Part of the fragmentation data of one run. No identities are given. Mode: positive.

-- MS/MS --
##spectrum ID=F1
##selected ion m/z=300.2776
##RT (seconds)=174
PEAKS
105.0703 82
140.1430 114
165.0506 81
167.0743 79
180.0780 94
187.0266 94
204.0810 82
209.0036 79
259.0449 81
300.2787 999

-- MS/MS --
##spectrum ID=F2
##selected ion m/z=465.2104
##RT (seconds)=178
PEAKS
155.0458 72
227.1461 99
263.1294 76
333.1293 78
412.2863 233
413.2904 85
421.2019 86
430.2923 90
463.1907 359
465.2104 999

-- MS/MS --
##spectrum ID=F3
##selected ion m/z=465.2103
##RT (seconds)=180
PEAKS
199.1504 162
223.1444 127
337.2511 236
412.2861 625
413.2945 152
419.1736 129
430.2953 412
448.3072 184
463.1963 425
465.2091 999

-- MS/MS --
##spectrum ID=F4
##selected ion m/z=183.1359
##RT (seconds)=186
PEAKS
74.0423 126
114.9564 176
130.0319 144
141.9587 227
143.9604 229
145.1035 146
156.1382 237
159.9715 130
162.9761 186
183.1351 999

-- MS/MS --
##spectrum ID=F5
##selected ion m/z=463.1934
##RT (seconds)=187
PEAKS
183.1191 120
209.1311 130
213.1659 103
319.2475 246
337.2516 175
412.2847 999
413.2859 136
430.2968 476
448.3041 171
463.1922 198

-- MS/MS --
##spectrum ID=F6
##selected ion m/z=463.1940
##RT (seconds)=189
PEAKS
173.1328 80
209.1329 153
227.1783 71
319.2394 112
337.2511 223
412.2845 999
413.2893 167
430.2950 593
448.3022 150
463.1929 85

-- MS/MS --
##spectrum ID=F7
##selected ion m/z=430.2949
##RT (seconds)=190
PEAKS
299.1224 369
337.2444 353
357.1652 427
385.1573 337
385.1941 460
387.1761 347
401.1850 417
412.2875 999
413.1971 497
413.2875 342

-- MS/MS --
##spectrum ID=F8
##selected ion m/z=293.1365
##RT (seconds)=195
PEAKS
121.0272 188
123.0427 227
133.0701 118
215.0717 161
261.1218 121
272.0958 121
291.1174 288
291.1508 141
291.1896 204
293.1382 999

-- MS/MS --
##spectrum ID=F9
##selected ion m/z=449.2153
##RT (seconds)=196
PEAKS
149.0579 184
277.1006 185
315.1182 169
317.1349 328
333.1652 162
345.1689 201
403.1722 519
405.1846 265
447.1989 999
449.2143 976

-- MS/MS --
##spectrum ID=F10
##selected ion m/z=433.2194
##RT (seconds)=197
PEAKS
180.0675 107
193.0822 99
301.1420 120
320.1635 119
357.1688 113
371.2166 103
385.1603 93
415.2095 99
431.2031 449
433.2193 999

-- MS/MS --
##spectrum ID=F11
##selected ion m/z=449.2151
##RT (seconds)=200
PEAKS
279.1195 247
319.1487 183
357.1657 183
389.1897 235
403.1718 477
404.1765 193
405.1864 233
415.2087 255
447.1983 402
449.2133 999

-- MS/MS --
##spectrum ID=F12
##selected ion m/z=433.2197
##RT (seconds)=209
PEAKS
167.0650 116
219.0993 99
225.1941 111
249.1061 100
257.2479 92
301.1405 92
335.0876 92
385.1610 118
431.2031 610
433.2206 999

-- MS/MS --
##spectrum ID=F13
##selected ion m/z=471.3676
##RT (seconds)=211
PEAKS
153.0596 49
215.0723 49
223.1086 53
247.1789 999
248.1836 270
265.1875 78
363.4057 62
386.2689 51
469.1962 50
471.3638 129

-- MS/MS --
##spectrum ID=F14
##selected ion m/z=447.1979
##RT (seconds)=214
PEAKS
122.0777 90
225.1961 999
226.1986 144
233.1142 108
361.1785 82
363.1461 181
414.3000 91
429.2044 105
445.2209 87
447.1974 120

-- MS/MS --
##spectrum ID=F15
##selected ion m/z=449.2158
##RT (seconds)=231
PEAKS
179.0674 999
205.0838 152
219.0983 260
233.1145 310
259.1314 178
291.1200 827
345.1682 493
403.1715 246
415.2091 282
449.2141 622

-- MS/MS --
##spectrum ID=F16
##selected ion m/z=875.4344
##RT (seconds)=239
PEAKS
179.0676 92
233.1104 180
317.1342 111
345.1676 137
369.1672 106
403.1740 84
415.2101 97
449.2131 999
450.2155 459
451.2198 117

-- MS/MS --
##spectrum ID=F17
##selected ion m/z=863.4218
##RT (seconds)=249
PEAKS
291.1377 125
385.1548 98
434.2221 98
435.2342 193
437.1904 999
438.1976 419
449.2160 623
450.2147 89
453.1630 95
863.4158 95

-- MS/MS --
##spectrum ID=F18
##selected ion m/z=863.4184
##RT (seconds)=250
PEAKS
398.2835 56
415.2097 68
437.1922 999
438.1946 318
439.2008 76
449.2128 184
450.2092 93
451.2217 56
453.1632 155
533.0547 59

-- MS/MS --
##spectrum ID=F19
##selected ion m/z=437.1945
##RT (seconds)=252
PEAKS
121.0287 52
131.0893 54
179.0700 114
275.1294 61
303.1560 89
347.1427 76
349.1601 55
389.1804 65
435.2314 72
437.1937 999

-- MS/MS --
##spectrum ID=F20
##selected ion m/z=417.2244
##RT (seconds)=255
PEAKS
179.0630 191
219.0984 256
233.1175 180
247.1244 189
286.1504 214
371.1811 191
373.1962 191
400.2162 388
415.2057 789
417.2259 999

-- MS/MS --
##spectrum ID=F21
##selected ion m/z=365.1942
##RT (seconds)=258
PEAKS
193.0828 999
194.0864 325
207.1006 514
247.1323 308
305.1348 305
319.1494 157
329.1693 444
330.1725 178
331.1845 168
365.1897 318

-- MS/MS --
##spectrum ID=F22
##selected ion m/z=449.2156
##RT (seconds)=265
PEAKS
207.0983 251
219.0980 166
247.1228 169
273.1472 180
291.1185 228
363.1379 339
403.1721 239
415.2088 999
416.2117 260
449.2123 588

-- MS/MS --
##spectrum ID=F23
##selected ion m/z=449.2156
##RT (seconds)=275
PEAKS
179.0685 818
219.0997 662
239.0914 522
261.1469 688
291.1207 994
305.1354 662
403.1730 823
415.2067 662
417.2214 594
449.2123 999

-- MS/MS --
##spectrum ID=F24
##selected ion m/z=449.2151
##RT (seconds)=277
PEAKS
179.0683 904
193.0825 383
219.0969 458
233.1132 430
239.0899 396
291.1176 841
305.1366 666
403.1756 539
415.2081 614
449.2150 999

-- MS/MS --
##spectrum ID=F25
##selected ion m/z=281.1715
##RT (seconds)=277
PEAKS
123.1186 79
133.0657 90
135.0456 90
151.0342 85
177.1242 999
195.1361 103
279.1239 97
279.1633 85
279.1945 272
281.1710 895

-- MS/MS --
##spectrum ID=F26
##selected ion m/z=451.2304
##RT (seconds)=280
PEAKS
179.0677 999
251.0890 868
261.1456 696
291.1206 636
305.1364 664
317.1335 354
417.2237 804
418.2292 511
449.2096 439
451.2317 895

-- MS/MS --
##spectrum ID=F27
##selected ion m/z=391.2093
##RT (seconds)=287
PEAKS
193.0830 999
194.0871 137
231.0996 123
233.1142 246
245.1131 159
249.1095 119
287.1617 153
303.1219 162
357.2025 121
391.2076 391

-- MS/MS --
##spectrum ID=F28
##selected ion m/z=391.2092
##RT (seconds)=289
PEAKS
193.0837 999
194.0860 171
233.1141 311
245.1157 264
287.1628 206
303.1186 91
345.1667 311
346.1705 101
357.2016 125
391.2078 257

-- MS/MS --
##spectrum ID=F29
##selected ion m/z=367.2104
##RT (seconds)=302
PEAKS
165.0847 85
235.1301 668
249.1474 240
261.1456 61
289.1779 69
307.1506 144
333.2037 514
334.2046 99
335.2089 92
367.2096 999

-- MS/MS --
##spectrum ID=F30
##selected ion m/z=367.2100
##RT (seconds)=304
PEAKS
165.0892 104
207.0992 104
221.1202 97
235.1314 948
236.1326 91
249.1461 241
318.2157 64
333.2014 338
334.2053 130
367.2083 999

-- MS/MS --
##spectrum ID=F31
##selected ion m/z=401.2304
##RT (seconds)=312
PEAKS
179.0676 121
207.1024 118
219.0982 655
220.1026 172
229.1214 240
245.1084 125
259.1323 144
314.1847 247
355.1865 241
401.2305 999

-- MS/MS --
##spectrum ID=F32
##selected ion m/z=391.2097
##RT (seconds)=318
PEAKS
193.0824 974
205.0819 737
233.1148 945
245.1124 445
247.1304 629
273.1471 508
305.1384 587
345.1677 862
357.2028 999
391.2101 551

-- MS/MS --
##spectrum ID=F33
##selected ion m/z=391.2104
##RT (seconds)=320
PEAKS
193.0838 317
205.0839 518
233.1148 281
245.1146 275
273.1443 276
309.2038 230
327.1559 203
345.1665 999
357.2040 514
391.2087 309

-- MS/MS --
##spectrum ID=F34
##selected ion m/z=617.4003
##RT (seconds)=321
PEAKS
159.0451 73
161.0180 82
216.1116 119
231.0929 93
245.1112 73
256.1640 73
257.1115 197
313.1755 156
331.1859 999
332.1864 256

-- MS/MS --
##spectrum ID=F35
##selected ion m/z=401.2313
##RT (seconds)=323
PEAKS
207.0975 149
219.0997 333
220.1038 185
229.1207 221
259.1300 264
314.1857 389
355.1869 530
356.1941 126
383.2193 136
401.2302 999

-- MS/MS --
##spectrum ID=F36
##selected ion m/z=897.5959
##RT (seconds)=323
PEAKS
239.0941 550
257.1064 708
258.1103 238
275.1159 451
307.1550 660
325.1697 786
343.1787 740
439.2343 254
611.3826 999
612.3851 412

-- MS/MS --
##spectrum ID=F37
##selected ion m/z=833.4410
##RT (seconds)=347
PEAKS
128.0626 127
393.1567 129
417.2217 145
418.2201 233
433.2008 150
436.2053 127
439.2036 999
440.2147 247
441.2136 212
831.4328 138

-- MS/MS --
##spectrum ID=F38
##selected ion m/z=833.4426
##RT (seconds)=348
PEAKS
147.0767 103
401.2202 103
407.1867 135
415.1979 150
434.2068 105
436.2288 144
439.2045 999
440.2094 265
441.2169 129
442.2203 101

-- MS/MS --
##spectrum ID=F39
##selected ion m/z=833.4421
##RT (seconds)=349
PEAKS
203.1043 108
219.0970 97
225.1826 91
259.1316 100
289.1410 93
393.1608 128
417.2298 122
433.1966 100
439.2051 999
440.2133 224

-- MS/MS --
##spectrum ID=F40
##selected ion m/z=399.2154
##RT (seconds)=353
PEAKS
179.0660 190
219.1000 330
259.1283 502
267.1337 338
312.1661 208
315.1570 241
353.1715 250
354.1725 168
383.2170 170
399.2124 999

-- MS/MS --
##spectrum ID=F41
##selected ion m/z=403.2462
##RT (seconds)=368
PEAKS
179.0679 149
219.0990 999
220.1052 267
273.1456 144
274.1544 849
291.1566 172
315.1568 591
385.2345 162
401.2300 370
403.2461 829

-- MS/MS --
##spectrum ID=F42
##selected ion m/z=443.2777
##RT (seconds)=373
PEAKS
121.0661 83
205.0849 116
245.1158 268
246.1155 123
385.2340 115
411.2500 228
412.2531 188
425.2646 202
434.2291 99
443.2784 999

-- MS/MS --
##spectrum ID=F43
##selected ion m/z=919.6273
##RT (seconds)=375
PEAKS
125.1024 287
322.0862 205
439.2839 298
453.3032 325
468.3308 217
471.3084 999
472.3174 678
473.2881 376
515.2444 197
565.9608 260

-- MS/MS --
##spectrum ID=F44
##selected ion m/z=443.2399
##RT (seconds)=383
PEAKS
203.1054 201
205.0817 559
239.1050 237
245.1143 750
285.1462 999
286.1489 273
397.1990 945
398.2008 221
409.2357 407
443.2390 259

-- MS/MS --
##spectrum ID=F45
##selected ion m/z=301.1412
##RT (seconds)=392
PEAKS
145.1055 68
203.1458 44
211.0661 52
245.0854 44
253.2099 44
255.1644 45
267.2032 47
283.2088 41
299.2077 46
301.1418 999

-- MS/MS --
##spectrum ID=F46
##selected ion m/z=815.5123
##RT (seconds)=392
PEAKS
247.1255 121
259.1287 167
273.1454 234
331.1568 194
332.1510 123
419.2383 999
420.2396 238
421.2575 134
741.3747 115
815.5126 748

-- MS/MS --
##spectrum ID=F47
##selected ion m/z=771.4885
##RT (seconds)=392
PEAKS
147.0839 93
273.1506 95
301.1523 101
313.1932 99
358.1887 116
377.2317 111
403.2509 135
417.2241 145
419.1926 92
771.4850 999

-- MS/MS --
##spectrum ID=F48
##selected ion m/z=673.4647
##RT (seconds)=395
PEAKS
159.0381 85
239.1094 70
245.1117 140
337.2361 114
338.2395 81
341.2093 152
359.2171 999
359.3049 75
360.2214 140
362.2375 82

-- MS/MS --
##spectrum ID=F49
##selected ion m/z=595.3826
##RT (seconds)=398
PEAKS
155.0904 87
172.0687 81
223.0285 90
281.2359 92
307.2306 88
343.1768 83
449.2203 80
577.4167 81
593.4736 118
595.3809 999

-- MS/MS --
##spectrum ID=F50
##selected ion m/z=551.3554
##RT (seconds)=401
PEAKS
142.0611 57
162.1387 57
184.1204 57
192.0714 77
257.1619 62
278.0442 64
320.1601 68
419.2350 59
465.2456 160
551.3543 999

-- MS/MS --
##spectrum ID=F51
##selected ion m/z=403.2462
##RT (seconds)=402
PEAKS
179.0669 183
194.0976 212
219.0987 999
313.1401 302
317.2147 176
329.1744 168
385.2332 212
386.2397 273
401.2269 569
403.2469 705

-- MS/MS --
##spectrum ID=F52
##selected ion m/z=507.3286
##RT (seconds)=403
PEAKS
60.9457 91
155.0855 87
213.0604 84
275.1743 98
277.1124 87
344.1622 86
367.1758 98
381.1933 91
421.2153 143
507.3293 999

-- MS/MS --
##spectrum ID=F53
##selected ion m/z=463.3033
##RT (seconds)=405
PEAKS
134.0916 93
170.0046 90
200.0863 91
207.0290 79
211.0605 82
215.0939 84
254.0499 82
275.1215 102
399.2074 79
463.3036 999

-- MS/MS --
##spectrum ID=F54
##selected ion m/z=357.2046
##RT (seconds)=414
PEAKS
133.0612 98
228.1129 999
229.0802 165
229.1173 299
230.1238 124
245.1108 249
271.1316 113
341.1991 97
355.1902 146
357.2037 334

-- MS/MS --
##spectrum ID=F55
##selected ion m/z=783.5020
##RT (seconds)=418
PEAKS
179.0661 149
309.2043 635
310.2067 292
382.2088 67
395.2169 88
410.2397 92
465.2583 462
497.2871 999
498.2893 428
499.2926 74

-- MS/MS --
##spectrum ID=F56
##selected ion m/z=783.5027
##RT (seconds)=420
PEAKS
179.0682 233
309.2029 940
310.2058 182
313.1416 62
395.2196 70
465.2584 179
466.2689 63
497.2870 999
498.2892 357
499.2971 69

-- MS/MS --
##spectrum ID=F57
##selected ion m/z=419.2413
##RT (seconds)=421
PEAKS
217.1174 205
219.1002 152
221.1159 296
235.1328 143
261.1460 221
287.1624 259
373.1981 537
387.2506 215
417.2255 157
419.2399 999

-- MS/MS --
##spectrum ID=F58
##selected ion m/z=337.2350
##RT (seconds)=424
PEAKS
107.0472 145
121.0662 152
166.0967 200
177.1250 306
207.0973 999
234.1616 147
235.1305 497
235.1640 193
335.2223 469
337.2348 738

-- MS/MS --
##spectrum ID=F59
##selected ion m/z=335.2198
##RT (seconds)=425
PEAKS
207.1005 156
223.1312 57
234.1582 999
235.1310 103
235.1626 110
251.1585 56
261.1505 47
273.1824 47
275.1628 142
335.2174 172

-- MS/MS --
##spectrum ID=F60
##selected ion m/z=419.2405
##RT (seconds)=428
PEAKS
175.0725 240
193.0834 222
217.1192 123
221.1117 288
247.1284 198
258.1584 155
291.1105 123
373.1975 363
417.2213 159
419.2382 999

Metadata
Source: Cyanobacteria
Mass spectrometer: maXis
Preparation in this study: Cyanobacterial extracts fractionated in 96-well plates, analyzed by LC-ESI-qToF MS/MS on a maXis instrument.
Method: LC-ESI-qToF MS/MS, maXis
Dataset: Cyanobacteria
Accession: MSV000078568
